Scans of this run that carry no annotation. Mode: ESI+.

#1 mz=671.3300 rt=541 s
[
  541.2272 6
  559.2665 5
  611.2427 3
  613.5068 5
  614.3436 28
  615.3234 100
  653.4599 8
  654.5508 9
]

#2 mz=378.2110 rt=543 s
[
  97.0856 26
  99.0314 57
  111.1012 33
  113.1035 36
  115.0419 35
  141.1382 24
  157.0416 42
  248.1384 30
  360.1676 100
  361.2417 66
]

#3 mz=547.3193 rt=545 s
[
  104.1065 60
  105.1097 8
  146.9812 12
  342.3080 4
  487.2776 69
  488.2813 100
]

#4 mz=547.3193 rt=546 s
[
  487.3069 100
  488.2524 39
]

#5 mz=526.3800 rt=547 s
[
  104.1065 38
  105.1098 12
  184.0728 100
  185.0765 35
  186.0771 22
  507.3622 4
  508.3654 11
  526.3756 22
]

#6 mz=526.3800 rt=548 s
[
  184.1269 20
  185.1006 6
  507.4248 100
  508.3556 29
]

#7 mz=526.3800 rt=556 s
[
  104.1065 46
  105.1098 13
  184.0729 100
  185.0765 35
  186.0773 27
  508.3652 13
  526.3756 30
]

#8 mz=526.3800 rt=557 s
[
  184.0353 19
  185.0563 8
  186.0703 4
  506.4740 4
  507.4091 27
  508.3926 100
]

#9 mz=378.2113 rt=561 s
[
  99.0367 71
  114.9561 44
  123.1459 22
  141.1841 38
  157.1380 34
  248.2387 40
  318.2010 33
  343.1806 31
  360.3131 91
  361.2620 100
]

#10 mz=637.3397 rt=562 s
[
  165.0307 14
  241.0618 7
  297.1243 11
  353.1867 100
  525.2190 23
  581.2805 97
  637.3399 97
]

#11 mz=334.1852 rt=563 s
[
  97.0703 31
  113.0472 18
  115.1353 22
  149.0647 21
  157.1299 20
  169.1057 32
  171.2020 37
  299.1935 17
  316.2061 75
  317.1492 100
]

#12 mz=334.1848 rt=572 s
[
  97.1209 30
  101.0565 22
  113.1230 23
  115.0740 21
  149.0836 23
  157.1396 27
  169.1042 25
  171.1288 32
  316.2195 71
  317.1324 100
]

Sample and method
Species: Homo sapiens
Mass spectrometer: LTQ Velos ETD
Sample: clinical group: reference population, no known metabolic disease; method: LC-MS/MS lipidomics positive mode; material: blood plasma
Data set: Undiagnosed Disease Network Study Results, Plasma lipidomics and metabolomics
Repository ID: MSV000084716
